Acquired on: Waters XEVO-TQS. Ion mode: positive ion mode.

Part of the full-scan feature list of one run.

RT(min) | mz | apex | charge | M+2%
9.39 | 761.707 | 3.7e7 | - | -
9.39 | 761.899 | 3.6e7 | - | -
9.39 | 761.643 | 3.6e7 | - | -
9.39 | 762.027 | 3.5e7 | - | -
9.39 | 762.091 | 3.4e7 | - | -
9.39 | 762.155 | 3.4e7 | - | -
9.39 | 761.963 | 3.3e7 | - | -
9.39 | 762.219 | 3.0e7 | - | -
9.39 | 798.895 | 2.9e7 | - | -
9.39 | 799.151 | 2.8e7 | - | -
9.39 | 798.959 | 2.8e7 | - | -
9.39 | 799.023 | 2.7e7 | - | -
9.39 | 762.283 | 2.7e7 | - | -
9.39 | 798.767 | 2.7e7 | - | -
9.39 | 798.703 | 2.6e7 | - | -
9.39 | 798.831 | 2.5e7 | - | -
9.39 | 799.087 | 2.4e7 | - | -
9.39 | 798.639 | 2.4e7 | - | -
9.39 | 799.343 | 2.4e7 | - | -
9.39 | 798.575 | 2.4e7 | - | -
9.39 | 762.347 | 2.3e7 | - | -
9.39 | 799.215 | 2.3e7 | - | -
9.39 | 799.727 | 2.3e7 | - | -
9.39 | 799.471 | 2.3e7 | - | -
9.39 | 799.791 | 2.2e7 | - | -
9.39 | 762.411 | 2.1e7 | - | -
9.39 | 516.618 | 2.1e7 | - | -
9.39 | 799.279 | 2.1e7 | - | -
9.39 | 799.919 | 2.1e7 | - | -
9.39 | 799.599 | 2.0e7 | - | -
9.39 | 800.047 | 2.0e7 | - | -
9.39 | 798.511 | 2.0e7 | - | -
9.39 | 798.447 | 2.0e7 | - | -
9.39 | 800.111 | 1.9e7 | - | -
9.39 | 799.663 | 1.9e7 | - | -
9.39 | 799.407 | 1.9e7 | - | -
9.39 | 799.535 | 1.8e7 | - | -
9.39 | 798.383 | 1.8e7 | - | -
9.39 | 762.475 | 1.8e7 | - | -
9.39 | 800.175 | 1.6e7 | - | -
9.39 | 516.682 | 1.6e7 | - | -
9.39 | 762.859 | 1.4e7 | - | -
9.49 | 831.922 | 1.3e8 | - | -
9.49 | 831.858 | 1.3e8 | - | -
9.49 | 831.794 | 1.3e8 | - | -
9.49 | 831.730 | 1.3e8 | - | -
9.49 | 832.178 | 1.3e8 | - | -
9.49 | 832.562 | 1.2e8 | - | -
9.49 | 832.882 | 1.2e8 | - | -
9.49 | 832.242 | 1.2e8 | - | -
9.49 | 832.434 | 1.2e8 | - | -
9.49 | 831.538 | 1.2e8 | - | -
9.49 | 832.946 | 1.1e8 | - | -
9.49 | 832.626 | 1.1e8 | - | -
9.49 | 833.138 | 1.0e8 | - | -
9.49 | 833.970 | 1.0e8 | - | -
9.49 | 833.330 | 9.8e7 | - | -
9.49 | 833.842 | 9.7e7 | - | -
9.49 | 833.458 | 9.6e7 | - | -
9.49 | 833.586 | 9.3e7 | - | -
9.49 | 831.474 | 9.3e7 | - | -
9.49 | 833.394 | 9.3e7 | - | -
9.49 | 834.162 | 8.6e7 | - | -
9.49 | 831.410 | 6.9e7 | - | -
9.49 | 834.866 | 5.6e7 | - | -
9.49 | 834.994 | 5.5e7 | - | -
9.49 | 834.674 | 5.4e7 | - | -
9.49 | 835.058 | 5.4e7 | - | -
9.49 | 835.122 | 4.7e7 | - | -
9.49 | 831.346 | 4.4e7 | - | -
9.49 | 835.378 | 3.6e7 | - | -
9.49 | 835.506 | 3.3e7 | - | -
9.49 | 835.634 | 3.1e7 | - | -
9.49 | 835.890 | 2.9e7 | - | -
9.49 | 835.826 | 2.8e7 | - | -
9.49 | 831.282 | 2.6e7 | - | -
9.49 | 836.210 | 2.3e7 | - | -
9.49 | 836.338 | 2.0e7 | - | -
9.54 | 831.986 | 1.3e8 | - | -
9.54 | 832.050 | 1.3e8 | - | -
9.54 | 832.114 | 1.3e8 | - | -
9.54 | 831.666 | 1.3e8 | - | -
9.54 | 832.498 | 1.2e8 | - | -
9.54 | 832.306 | 1.2e8 | - | -
9.54 | 832.370 | 1.2e8 | - | -
9.54 | 832.754 | 1.2e8 | - | -
9.54 | 832.818 | 1.2e8 | - | -
9.54 | 831.602 | 1.2e8 | - | -
9.54 | 832.690 | 1.1e8 | - | -
9.54 | 833.010 | 1.1e8 | - | -
9.54 | 833.074 | 1.1e8 | - | -
9.54 | 833.650 | 1.1e8 | - | -
9.54 | 833.202 | 1.0e8 | - | -
9.54 | 833.714 | 1.0e8 | - | -
9.54 | 833.266 | 1.0e8 | - | -
9.54 | 833.522 | 9.8e7 | - | -
9.54 | 833.906 | 9.8e7 | - | -
9.54 | 833.778 | 9.7e7 | - | -
9.54 | 834.034 | 9.4e7 | - | -
9.54 | 834.098 | 9.2e7 | - | -
9.54 | 834.226 | 8.4e7 | - | -
9.54 | 834.290 | 8.2e7 | - | -
9.54 | 834.354 | 7.0e7 | - | -
9.54 | 834.418 | 6.8e7 | - | -
9.54 | 834.482 | 6.5e7 | - | -
9.54 | 834.546 | 6.3e7 | - | -
9.54 | 834.930 | 5.8e7 | - | -
9.54 | 834.802 | 5.7e7 | - | -
9.54 | 834.738 | 5.6e7 | - | -
9.54 | 834.610 | 5.5e7 | - | -
9.54 | 835.186 | 4.4e7 | - | -
9.54 | 835.250 | 4.2e7 | - | -
9.54 | 835.314 | 3.8e7 | - | -
9.54 | 835.442 | 3.3e7 | - | -
9.54 | 835.762 | 3.1e7 | - | -
9.54 | 835.698 | 3.0e7 | - | -
9.54 | 835.570 | 3.0e7 | - | -
9.54 | 836.082 | 2.9e7 | - | -
9.54 | 835.954 | 2.7e7 | - | -
9.54 | 836.018 | 2.6e7 | - | -
9.54 | 836.146 | 2.4e7 | - | -
9.54 | 836.274 | 2.0e7 | - | -
9.54 | 836.402 | 1.9e7 | - | -
9.65 | 570.707 | 2.9e7 | - | -
9.65 | 570.835 | 2.2e7 | - | -
9.65 | 570.899 | 2.2e7 | - | -
9.65 | 569.939 | 2.0e7 | - | -
9.65 | 571.539 | 1.9e7 | - | -
9.65 | 571.091 | 1.8e7 | - | -
9.65 | 571.603 | 1.6e7 | - | -
9.70 | 570.067 | 3.2e7 | - | -
9.70 | 570.003 | 2.7e7 | - | -
9.70 | 570.771 | 2.3e7 | - | -
9.70 | 571.411 | 2.0e7 | - | -
9.70 | 571.347 | 1.9e7 | - | -
9.70 | 571.283 | 1.8e7 | - | -
9.70 | 571.219 | 1.8e7 | - | -
9.70 | 569.875 | 1.7e7 | - | -
9.70 | 571.475 | 1.7e7 | - | -
9.70 | 571.027 | 1.7e7 | - | -
9.70 | 571.155 | 1.7e7 | - | -
9.70 | 571.667 | 1.5e7 | - | -
9.76 | 570.963 | 1.7e7 | - | -
10.18 | 835.314 | 1.5e7 | - | -
10.18 | 683.298 | 1.4e7 | - | -
10.23 | 796.399 | 1.6e7 | - | -
10.23 | 388.656 | 1.4e7 | - | -
10.34 | 537.357 | 2.0e7 | - | -
10.39 | 613.337 | 1.6e7 | - | -
10.44 | 611.545 | 3.9e7 | - | -
10.44 | 612.569 | 2.4e7 | - | -
10.44 | 537.549 | 1.7e7 | - | -
10.49 | 610.393 | 6.0e7 | - | -
10.49 | 537.101 | 2.3e7 | - | -
10.49 | 612.697 | 2.0e7 | - | -
10.49 | 613.273 | 1.8e7 | - | -
10.55 | 537.742 | 1.8e7 | - | -
10.60 | 612.505 | 2.4e7 | - | -
10.60 | 613.017 | 2.0e7 | - | -
10.65 | 609.497 | 5.5e7 | - | -
10.65 | 612.825 | 2.0e7 | - | -
10.70 | 612.761 | 2.3e7 | - | -
10.70 | 612.633 | 2.1e7 | - | -
10.76 | 536.205 | 4.0e7 | - | -
10.76 | 536.717 | 2.2e7 | - | -
10.81 | 611.737 | 4.0e7 | - | -
10.81 | 537.165 | 2.5e7 | - | -
10.81 | 537.037 | 2.4e7 | - | -
10.81 | 536.781 | 2.4e7 | - | -
10.81 | 612.889 | 2.0e7 | - | -
10.81 | 537.998 | 1.8e7 | - | -
10.86 | 609.369 | 2.4e7 | - | -
10.92 | 613.081 | 2.0e7 | - | -
10.92 | 538.254 | 1.7e7 | - | -
10.97 | 541.902 | 1.5e7 | - | -
10.97 | 402.035 | 1.4e7 | - | -
11.02 | 536.909 | 2.4e7 | - | -
11.02 | 537.934 | 1.8e7 | - | -
11.02 | 537.613 | 1.8e7 | - | -
11.02 | 537.869 | 1.8e7 | - | -
11.07 | 535.949 | 4.5e7 | - | -
11.07 | 535.757 | 4.0e7 | - | -
11.07 | 536.269 | 3.8e7 | - | -
11.07 | 536.333 | 3.4e7 | - | -
11.07 | 536.461 | 3.0e7 | - | -
11.07 | 536.973 | 2.7e7 | - | -
11.07 | 536.525 | 2.6e7 | - | -
11.07 | 535.437 | 2.1e7 | - | -
11.07 | 537.293 | 1.9e7 | - | -
11.07 | 537.421 | 1.9e7 | - | -
11.07 | 538.190 | 1.7e7 | - | -
11.07 | 538.126 | 1.6e7 | - | -
11.13 | 536.013 | 4.6e7 | - | -
11.13 | 535.885 | 4.4e7 | - | -
11.13 | 535.821 | 4.1e7 | - | -
11.13 | 536.141 | 4.1e7 | - | -
11.13 | 536.397 | 2.7e7 | - | -
11.13 | 536.845 | 2.4e7 | - | -
11.13 | 536.589 | 2.3e7 | - | -
11.13 | 537.485 | 2.0e7 | - | -
11.13 | 537.805 | 2.0e7 | - | -
11.13 | 402.099 | 1.4e7 | - | -
11.18 | 537.229 | 2.3e7 | - | -
11.18 | 613.209 | 1.7e7 | - | -
11.18 | 538.061 | 1.7e7 | - | -
11.18 | 537.677 | 1.7e7 | - | -
11.23 | 612.441 | 2.5e7 | - | -
11.23 | 536.653 | 2.2e7 | - | -
11.23 | 612.953 | 1.9e7 | - | -
11.23 | 613.145 | 1.8e7 | - | -
11.23 | 613.273 | 1.5e7 | - | -
11.28 | 359.594 | 1.7e7 | - | -
11.55 | 761.259 | 1.4e7 | - | -
11.60 | 542.670 | 1.4e7 | - | -
11.60 | 687.395 | 1.3e7 | - | -
11.76 | 687.331 | 1.3e7 | - | -
11.86 | 488.005 | 1.4e7 | - | -
11.92 | 359.594 | 1.5e7 | - | -
11.92 | 268.178 | 1.3e7 | - | -
12.08 | 537.677 | 1.4e7 | - | -
12.18 | 537.998 | 1.4e7 | - | -
12.39 | 359.594 | 1.6e7 | - | -
12.55 | 239.754 | 1.3e7 | - | -
12.55 | 326.498 | 1.3e7 | - | -
12.55 | 305.692 | 1.3e7 | - | -
12.55 | 516.746 | 1.2e7 | - | -
13.03 | 831.410 | 1.4e7 | - | -
13.03 | 571.347 | 1.2e7 | - | -
13.24 | 757.355 | 1.3e7 | - | -
13.29 | 359.594 | 1.5e7 | - | -
13.29 | 761.067 | 1.3e7 | - | -
13.34 | 268.178 | 1.4e7 | - | -
13.34 | 516.746 | 1.2e7 | - | -
13.34 | 268.050 | 1.2e7 | - | -
13.39 | 401.971 | 1.2e7 | - | -
13.45 | 326.561 | 1.3e7 | - | -
13.55 | 362.794 | 1.2e7 | - | -
13.55 | 239.754 | 1.2e7 | - | -
13.66 | 488.325 | 1.2e7 | - | -
13.66 | 326.626 | 1.2e7 | - | -
13.76 | 268.434 | 1.2e7 | - | -
13.82 | 268.114 | 1.5e7 | - | -
13.97 | 761.195 | 1.1e7 | - | -
14.08 | 181.303 | 1.4e7 | - | -
14.13 | 612.505 | 1.2e7 | - | -
14.19 | 325.985 | 1.3e7 | - | -
14.19 | 488.133 | 1.2e7 | - | -
14.45 | 541.902 | 1.3e7 | - | -
14.50 | 761.195 | 1.2e7 | - | -
